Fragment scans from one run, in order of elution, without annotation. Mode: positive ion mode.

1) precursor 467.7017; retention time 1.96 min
114.0346 40
140.0697 34
152.9733 33
160.0423 100
204.0805 37
204.1180 45
221.0316 32
297.1376 41
335.1148 44
458.6940 41

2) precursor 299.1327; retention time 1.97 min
114.0394 21
160.0434 100
176.0912 13
207.1109 9
245.1525 10
246.1163 10
247.0965 9
263.1490 27
283.1676 9
283.2698 9

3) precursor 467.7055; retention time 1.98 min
140.0749 24
160.0428 100
162.0347 18
263.0187 20
350.1438 26
351.1479 19
387.1233 20
444.7997 19
458.6996 54
459.6776 23

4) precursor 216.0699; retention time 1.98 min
133.9277 25
138.0396 7
139.1107 6
187.1254 33
197.1144 43
199.0356 30
199.0987 10
216.0669 100

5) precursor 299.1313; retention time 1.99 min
160.0445 66
176.0906 34
178.1005 28
195.1163 25
221.1252 50
230.0972 26
246.1183 30
248.2671 26
263.1445 91
283.1773 100

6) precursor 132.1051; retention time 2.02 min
81.9609 26
86.0993 100
99.0127 25
111.0198 20
132.1015 84

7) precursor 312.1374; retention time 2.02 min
91.0547 35
140.0765 27
160.0420 76
186.0857 19
204.0968 21
244.0177 22
246.1220 34
248.1438 21
263.1473 100
301.0459 19

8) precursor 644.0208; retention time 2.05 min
96.0422 43
181.0579 38
188.0672 45
251.0987 78
329.0040 42
456.6604 46
471.9899 39
473.1152 36
605.2355 100
605.7417 78

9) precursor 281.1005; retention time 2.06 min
100.0764 11
113.9601 9
118.0345 9
136.0756 24
146.0275 100
147.0328 18
157.9739 10
164.0465 9
263.1038 11
265.1435 22

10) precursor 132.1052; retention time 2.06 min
86.0962 40
113.9639 15
132.1060 100

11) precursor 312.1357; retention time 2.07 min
114.0342 16
131.9707 18
136.0334 20
148.0705 16
160.0423 100
162.0385 31
176.0653 17
204.0989 34
221.1284 19
263.1501 85

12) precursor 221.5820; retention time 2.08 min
108.0638 9
120.0468 34
130.0497 22
133.0544 26
134.0591 16
148.0542 100
164.0588 15
165.9138 13
176.0626 37
178.0626 10

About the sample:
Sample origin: Homo sapiens
Mass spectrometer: maXis
Preparation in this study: Extraction followed a lab SOP for saliva extraction; LC-MS/MS on a maXis instrument.
Study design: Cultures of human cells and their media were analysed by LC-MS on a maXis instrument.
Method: maXis
Material: cell culture
Title: Human cell cultures
Accession: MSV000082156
